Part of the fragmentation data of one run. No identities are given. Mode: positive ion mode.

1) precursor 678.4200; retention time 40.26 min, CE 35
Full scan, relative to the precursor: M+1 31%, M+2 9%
# m/z  intensidad
563.4760  628
466.3516  999

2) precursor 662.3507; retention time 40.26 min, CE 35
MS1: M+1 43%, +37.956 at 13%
# m/z  intensidad
644.3697  225
643.4670  54
573.3259  278
555.3190  54
486.2943  52
478.2780  392
331.1935  999
313.2729  135

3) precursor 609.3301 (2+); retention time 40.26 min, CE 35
# m/z  intensidad
1002.6208  447
1001.5965  999
902.5641  70
831.5437  50
501.4136  127
478.2512  71
460.2084  56
285.1334  44
217.0862  134

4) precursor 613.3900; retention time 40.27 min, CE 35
# m/z  intensidad
595.4305  55
552.5185  45
505.9730  58
499.9318  51
491.1891  54
401.3306  133
397.1586  999
369.1827  290
298.1937  221
227.0747  60
217.1900  67

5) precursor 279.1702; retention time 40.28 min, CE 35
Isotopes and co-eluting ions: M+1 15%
# m/z  intensidad
261.0430  153
233.0875  343
120.0316  999

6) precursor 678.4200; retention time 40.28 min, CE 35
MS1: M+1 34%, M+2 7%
# m/z  intensidad
563.4555  553
466.3496  999

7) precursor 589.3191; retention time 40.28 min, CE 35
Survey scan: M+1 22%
# m/z  intensidad
572.3785  113
571.3457  339
554.4009  47
553.3570  172
459.2509  195
458.1878  999
441.2572  134
440.2236  612
431.2591  102
430.2642  101
422.2289  49
412.2697  46
383.0428  43
329.2493  54
318.0978  49
300.1753  53
272.2000  54

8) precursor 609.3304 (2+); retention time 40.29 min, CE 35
# m/z  intensidad
1002.6064  433
1001.6150  999
902.5054  59
831.4836  46
501.4664  123
478.2673  74
460.1890  80
285.1658  57
217.1549  113

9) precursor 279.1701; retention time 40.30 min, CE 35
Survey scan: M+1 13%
# m/z  intensidad
261.0773  167
233.1822  307
131.9136  59
119.9488  999

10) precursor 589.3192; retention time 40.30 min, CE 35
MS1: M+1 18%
# m/z  intensidad
572.3922  114
571.3773  371
554.3758  44
553.3339  169
459.3387  163
458.2499  999
441.3022  143
440.2417  648
431.2747  118
430.2596  100
422.2715  48
413.2936  45
412.2607  40
383.1013  41
339.1420  44
329.1535  68
318.0761  79
300.1693  54
272.2085  52

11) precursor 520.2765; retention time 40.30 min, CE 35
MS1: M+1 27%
# m/z  intensidad
502.2704  176
501.2284  46
334.1663  564
294.2056  54
263.2009  999

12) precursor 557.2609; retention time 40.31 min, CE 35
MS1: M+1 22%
# m/z  intensidad
548.0065  60
540.2454  44
539.3278  491
538.6440  137
511.1601  77
450.1365  84
448.8353  52
441.2670  43
440.1261  999
426.3276  44
395.1668  77
345.2675  51
316.2042  235
281.2025  910
277.1523  289
264.1023  40
249.1846  47

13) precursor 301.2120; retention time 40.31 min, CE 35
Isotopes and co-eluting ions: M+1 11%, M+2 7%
# m/z  intensidad
283.2573  72
255.1492  60
142.0277  999

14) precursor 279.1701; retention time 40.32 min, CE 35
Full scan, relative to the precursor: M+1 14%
# m/z  intensidad
262.1317  46
261.0675  155
233.1636  318
132.0500  53
119.9487  999

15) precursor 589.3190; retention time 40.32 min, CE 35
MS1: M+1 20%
# m/z  intensidad
572.4190  101
571.3553  371
554.4639  67
553.3033  152
543.3463  43
459.2307  190
458.2192  999
441.3534  129
440.2690  688
431.2426  118
430.2538  108
422.2330  68
412.2892  45
329.1402  62
318.2712  56
300.1677  54
288.0846  44
272.1014  47

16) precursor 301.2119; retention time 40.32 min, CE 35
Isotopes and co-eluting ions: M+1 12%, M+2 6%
# m/z  intensidad
283.2280  63
255.1176  70
142.0121  999
124.1097  44

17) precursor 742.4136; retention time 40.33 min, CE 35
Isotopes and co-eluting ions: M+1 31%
# m/z  intensidad
629.3315  117
532.3754  54
464.2935  999
436.3931  174
351.2548  69

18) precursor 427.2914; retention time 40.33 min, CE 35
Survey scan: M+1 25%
# m/z  intensidad
312.0636  999
267.1725  139
229.0905  287
199.0657  93

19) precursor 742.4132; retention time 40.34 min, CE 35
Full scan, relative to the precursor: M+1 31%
# m/z  intensidad
724.4927  40
629.4384  133
532.3129  56
464.2938  999
436.3507  157
351.1729  110

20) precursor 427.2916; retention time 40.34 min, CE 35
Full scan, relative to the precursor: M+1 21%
# m/z  intensidad
312.1768  999
267.1948  125
229.1458  283
199.0590  106

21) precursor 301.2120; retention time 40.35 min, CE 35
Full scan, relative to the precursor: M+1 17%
# m/z  intensidad
283.2047  69
255.1519  85
142.0850  999
124.0980  43

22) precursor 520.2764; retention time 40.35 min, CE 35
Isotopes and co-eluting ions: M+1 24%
# m/z  intensidad
502.3231  120
334.1562  490
263.1066  999

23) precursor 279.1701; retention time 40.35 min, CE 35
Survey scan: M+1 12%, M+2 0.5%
# m/z  intensidad
262.0614  139
261.0961  103
234.0893  223
233.1050  228
131.9962  49
120.9742  319
119.9740  999

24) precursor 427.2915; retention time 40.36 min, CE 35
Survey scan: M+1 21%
# m/z  intensidad
312.1129  999
267.1070  137
229.1523  310
198.9752  94

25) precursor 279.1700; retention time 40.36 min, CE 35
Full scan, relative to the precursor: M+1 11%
# m/z  intensidad
262.1022  119
261.0950  120
234.1277  204
233.0601  220
131.9863  58
121.0120  353
119.9677  999

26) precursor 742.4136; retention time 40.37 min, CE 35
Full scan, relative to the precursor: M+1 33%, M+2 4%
# m/z  intensidad
629.4155  127
532.2483  70
464.3232  999
436.4112  190
351.1653  123

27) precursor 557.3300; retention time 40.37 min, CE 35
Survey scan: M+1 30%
# m/z  intensidad
540.2711  54
539.2825  810
511.1231  121
450.5390  44
440.2231  999
426.3017  67
395.1629  77
345.3195  93
316.1693  489
281.1303  930
279.1947  528
277.1977  280
249.1546  51

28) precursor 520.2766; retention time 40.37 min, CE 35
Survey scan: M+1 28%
# m/z  intensidad
502.2939  145
501.2635  52
334.2574  487
294.2092  78
263.1631  999
187.0342  41

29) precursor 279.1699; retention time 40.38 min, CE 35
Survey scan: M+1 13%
# m/z  intensidad
262.0683  156
261.0464  112
234.1103  239
233.1585  226
120.9622  382
119.9726  999

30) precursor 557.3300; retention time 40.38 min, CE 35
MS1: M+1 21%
# m/z  intensidad
540.2480  67
539.2592  783
511.1506  51
450.0343  52
440.1160  999
426.3410  63
395.2117  82
345.3285  70
344.3868  42
342.3552  43
316.2248  512
281.1195  891
279.1971  606
277.1067  293
264.1825  41
249.1159  45
228.1181  59

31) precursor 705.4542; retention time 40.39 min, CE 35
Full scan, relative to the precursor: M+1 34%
# m/z  intensidad
687.4208  611
686.3538  289
683.0760  104
606.3599  568
605.3459  452
588.2834  541
587.3030  345
571.3524  161
570.2922  150
560.5502  112
559.4878  134
509.3351  313
508.2277  358
491.3676  354
490.3214  257
473.2593  152
441.2640  638
440.2540  999
431.1907  157
375.2119  98
374.1876  363
341.2352  130

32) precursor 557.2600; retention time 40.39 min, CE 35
# m/z  intensidad
540.2409  85
539.2205  919
511.2907  65
451.0878  51
450.3379  80
440.1168  999
426.2455  51
395.2222  85
345.2767  69
342.1644  42
341.1962  53
316.2255  489
281.1324  858
279.1763  444
277.1409  242
262.9216  43
249.1770  43

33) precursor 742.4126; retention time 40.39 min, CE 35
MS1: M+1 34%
# m/z  intensidad
726.3368  43
725.3707  80
687.1288  45
686.4097  135
677.6657  172
630.4265  147
629.4688  165
612.3248  53
532.4041  79
465.3281  999
464.3382  924
437.4174  156
436.3065  114
352.2405  54
351.2667  138

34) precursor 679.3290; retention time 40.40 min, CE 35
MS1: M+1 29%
# m/z  intensidad
661.2911  467
643.3300  95
633.3264  50
580.2834  133
564.3845  137
563.3597  609
548.2154  789
530.2174  261
520.3334  167
512.2269  47
503.3466  57
502.3302  73
484.3267  44
467.3938  202
466.3195  999
433.2652  696
431.1910  114
419.2030  71
415.2869  133
401.2237  68
302.0702  240
284.0935  61

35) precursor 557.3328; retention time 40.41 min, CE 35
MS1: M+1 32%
# m/z  intensidad
548.1872  51
540.2495  58
539.2806  916
511.2625  84
450.9840  51
440.1405  999
426.2501  78
395.2559  91
345.3776  94
316.2010  477
281.2061  881
279.1287  763
277.1346  288
228.0855  66

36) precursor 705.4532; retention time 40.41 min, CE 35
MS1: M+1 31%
# m/z  intensidad
687.3765  528
686.4233  334
612.9099  197
606.4285  591
605.3509  328
588.3928  564
587.2964  427
571.4631  126
559.6057  103
558.4782  136
509.2363  230
508.3500  170
491.2974  235
490.4180  282
473.8777  140
441.3098  426
440.2694  999
431.3081  209
374.2712  270
341.1706  121
332.1447  129
274.1325  111

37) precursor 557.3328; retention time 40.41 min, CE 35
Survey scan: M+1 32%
# m/z  intensidad
540.3377  333
539.3144  735
512.0862  40
511.1998  57
441.2493  287
440.1623  999
426.1859  75
395.2424  54
346.2631  45
345.0251  147
317.2616  53
316.2127  448
282.1514  108
281.1288  818
279.2651  115
277.1150  295
264.0192  44
246.1025  49
228.1746  66

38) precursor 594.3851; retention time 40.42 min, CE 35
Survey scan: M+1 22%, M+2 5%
# m/z  intensidad
585.6389  239
584.7634  443
577.5385  288
576.8696  355
576.2545  999
575.5693  778
557.4962  235
554.4464  246
550.2404  181
530.3345  199
528.1984  402
508.8906  185
480.4289  170
462.7567  439
461.2719  261
458.6617  146
447.2679  181
445.1330  320
435.3495  171
429.1347  560
364.2276  222
333.3171  230

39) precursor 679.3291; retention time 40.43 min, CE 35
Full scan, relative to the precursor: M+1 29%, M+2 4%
# m/z  intensidad
661.3183  531
643.3862  78
633.4100  64
580.3497  178
564.4793  138
563.4443  481
548.2881  870
530.3121  295
520.3224  146
512.2202  53
503.2229  68
502.2466  64
467.3870  205
466.3555  999
433.2595  687
431.1730  147
419.2141  58
415.2692  122
401.2216  54
320.2375  51
302.1920  211
284.0467  56

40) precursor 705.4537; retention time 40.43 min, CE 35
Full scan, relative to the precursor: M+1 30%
# m/z  intensidad
695.8244  190
688.2060  435
687.3322  859
686.1885  279
681.9373  181
606.4609  504
605.8099  207
605.1044  605
588.2406  288
587.3362  348
571.1849  246
570.5180  620
509.2377  343
491.4127  576
490.1247  219
463.5457  186
441.2844  369
440.2819  999
392.2687  189
374.1360  201
373.2825  171
341.2008  223

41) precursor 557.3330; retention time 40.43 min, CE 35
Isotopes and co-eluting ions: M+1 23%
# m/z  intensidad
540.2502  340
539.2674  790
522.3122  43
511.2675  64
441.1711  290
440.1323  999
426.3517  60
395.1130  72
345.1486  114
316.1559  452
312.1731  41
282.2303  103
281.1267  803
279.1868  145
278.1644  46
277.1093  269
228.1108  63

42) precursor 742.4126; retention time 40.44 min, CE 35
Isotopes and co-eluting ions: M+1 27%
# m/z  intensidad
725.4786  58
686.6353  177
678.1350  74
677.3864  91
630.4920  157
629.4531  90
533.4226  69
532.2623  53
465.3890  773
464.3273  999
437.2851  131
436.3419  148
352.2584  45
351.3484  79
350.7244  45

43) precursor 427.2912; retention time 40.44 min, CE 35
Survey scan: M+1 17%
# m/z  intensidad
313.2286  659
312.1149  999
268.1509  69
267.1771  129
230.1812  148
229.1183  389
200.0298  41
198.9989  102

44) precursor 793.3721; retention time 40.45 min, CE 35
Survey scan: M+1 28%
# m/z  intensidad
776.3242  129
775.3463  999
758.4857  107
662.3966  929
661.7925  79
645.3099  792
644.3757  330
634.2769  106
627.3555  155
617.3557  87
599.1249  59
563.2723  149
545.2627  70
532.2570  68
528.1597  88
518.3400  48
516.2688  58
515.2708  134
498.2691  340
497.5002  114
405.3151  100
369.1363  116

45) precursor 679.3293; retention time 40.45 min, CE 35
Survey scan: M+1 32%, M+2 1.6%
# m/z  intensidad
661.3626  482
660.7440  72
643.3696  82
633.4333  53
580.3811  159
564.4012  139
563.4022  531
548.2299  895
530.2239  297
520.2285  197
512.2250  70
502.2816  90
467.3424  152
466.3596  999
433.2997  723
431.2386  114
419.1843  102
415.2234  116
401.1959  67
320.2079  55
302.0969  224
284.0564  78

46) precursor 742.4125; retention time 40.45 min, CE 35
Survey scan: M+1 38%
# m/z  intensidad
725.6658  62
687.0677  65
686.4135  132
678.1445  97
677.3999  84
630.3909  190
629.3801  110
533.3605  68
532.2714  52
465.3436  999
464.3428  738
437.4583  110
436.3945  131
352.3060  74
351.2571  80

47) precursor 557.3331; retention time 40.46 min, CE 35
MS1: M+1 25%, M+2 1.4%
# m/z  intensidad
540.3045  295
539.2494  665
511.2158  79
441.2951  291
440.1660  999
426.3368  66
395.1074  63
346.2900  44
345.2603  121
316.1663  339
282.1779  155
281.1216  762
279.2089  85
278.1096  52
277.0788  242
249.1234  48
246.0625  68
229.0899  47
228.2209  67

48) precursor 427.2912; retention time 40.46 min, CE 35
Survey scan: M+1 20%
# m/z  intensidad
410.4163  53
313.2050  559
312.1359  999
268.0969  95
267.2204  58
230.2373  140
229.1564  439
199.0050  99

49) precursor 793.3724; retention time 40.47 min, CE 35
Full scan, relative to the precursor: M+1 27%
# m/z  intensidad
776.3469  108
775.3882  863
758.3940  97
662.3572  999
645.3647  786
644.5136  320
634.2936  72
627.2016  152
617.3828  103
599.2958  51
563.2592  130
546.3173  64
545.2047  62
536.2741  53
528.2014  87
516.2017  49
515.3404  96
510.2204  50
498.2720  281
497.4875  108
405.2899  82
369.2223  58

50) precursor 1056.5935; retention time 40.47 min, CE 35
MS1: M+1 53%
# m/z  intensidad
1038.5803  74
951.4930  999
933.3719  355
872.3881  48
852.5027  92
823.4889  47
820.5125  46
765.5228  100
723.2157  106
595.2246  75
502.3028  99
466.2455  63

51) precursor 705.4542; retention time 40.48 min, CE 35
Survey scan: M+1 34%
# m/z  intensidad
697.9014  430
695.0792  222
691.5514  356
689.4667  310
688.4907  999
687.5367  266
678.1994  251
677.2294  196
671.4906  194
661.5253  440
660.3620  340
650.7535  211
649.3694  311
644.1306  190
641.3273  521
592.9249  255
592.2847  250
591.3179  360
588.3345  260
575.2967  280
557.3600  212
441.3094  217

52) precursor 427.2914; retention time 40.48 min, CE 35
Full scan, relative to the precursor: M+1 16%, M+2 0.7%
# m/z  intensidad
313.1272  499
312.0926  999
267.1808  80
230.1642  82
229.0775  453
199.0379  89

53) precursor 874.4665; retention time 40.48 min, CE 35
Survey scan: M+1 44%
# m/z  intensidad
857.4166  64
856.4532  199
757.2634  267
755.5695  390
739.2933  170
738.4559  131
621.4509  99
603.4276  43
594.2250  78
592.2517  44
576.2963  132
495.2750  999
493.3164  137
478.3187  222
477.5085  126
467.3005  68
450.3530  297
380.2701  80
367.2811  55
325.3263  41

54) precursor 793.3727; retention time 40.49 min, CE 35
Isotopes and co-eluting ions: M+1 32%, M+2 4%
# m/z  intensidad
776.3047  108
775.3559  718
765.8136  53
758.2610  137
662.2818  999
645.2973  757
644.4810  255
634.2807  59
627.3688  155
626.7082  65
617.3373  100
563.3007  145
546.2333  71
545.1732  78
532.1888  53
528.2589  88
515.2596  103
510.2523  42
498.2258  266
497.4020  64
405.2030  93
369.2217  85

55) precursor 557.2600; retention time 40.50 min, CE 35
# m/z  intensidad
539.2490  635
511.3017  99
450.4257  75
440.2234  999
426.3562  41
395.2144  74
345.2836  65
316.3130  160
281.1216  929
279.1469  435
277.0685  262
249.0330  41
228.1835  48

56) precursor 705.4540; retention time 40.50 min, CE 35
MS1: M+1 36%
# m/z  intensidad
696.9758  674
688.6734  993
687.5136  405
650.3179  977
648.1469  999
641.4660  496
640.7628  325
633.0660  851
632.3546  418
606.5034  625
600.0843  392
591.2974  453
589.3409  384
588.4731  757
587.0397  399
574.0127  368
540.5450  422
535.3347  327
508.4919  403
485.2706  424
441.2617  354
380.9739  367

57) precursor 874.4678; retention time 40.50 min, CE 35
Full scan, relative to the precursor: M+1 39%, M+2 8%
# m/z  intensidad
857.4205  46
856.2715  252
757.2709  255
755.4267  421
739.1862  229
721.3004  67
621.3420  73
594.3806  126
592.4388  71
576.2966  82
575.5736  43
558.2460  51
495.3584  999
493.4475  101
478.2681  244
477.4387  120
467.3232  53
450.2325  235
380.1703  76

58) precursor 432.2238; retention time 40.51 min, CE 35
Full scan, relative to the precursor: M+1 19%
# m/z  intensidad
415.3133  92
414.2735  407
386.2274  49
277.1186  144
276.1190  999
229.1032  41
228.0435  370
205.0091  220
188.0102  89
182.9367  60
156.9689  62

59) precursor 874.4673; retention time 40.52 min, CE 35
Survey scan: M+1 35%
# m/z  intensidad
856.4312  293
838.3135  57
757.2556  342
755.4918  442
739.3488  208
738.5786  94
721.2995  75
621.3769  90
603.3394  63
594.1873  109
592.3502  56
576.4027  110
575.6265  56
495.3092  999
493.3384  139
478.2874  269
477.5532  171
467.3857  86
450.1824  275
380.2806  56
367.3267  66
325.2714  55

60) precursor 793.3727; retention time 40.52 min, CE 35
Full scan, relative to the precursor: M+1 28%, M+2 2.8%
# m/z  intensidad
776.3583  366
775.3611  506
758.3709  101
663.4027  332
662.2892  999
646.2829  265
645.2963  807
644.5171  254
634.3519  50
628.2739  64
627.2805  162
617.2802  109
564.2392  55
563.3335  199
546.2044  62
545.1698  88
532.3258  77
528.1973  107
515.2700  91
499.2956  55
498.2965  180
369.1760  55

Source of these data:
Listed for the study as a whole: food metagenome, blank sample
Mass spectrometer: LTQ-FT (Thermo Fisher Scientific)
Sample: food: Natto; organism: food metagenome
Title: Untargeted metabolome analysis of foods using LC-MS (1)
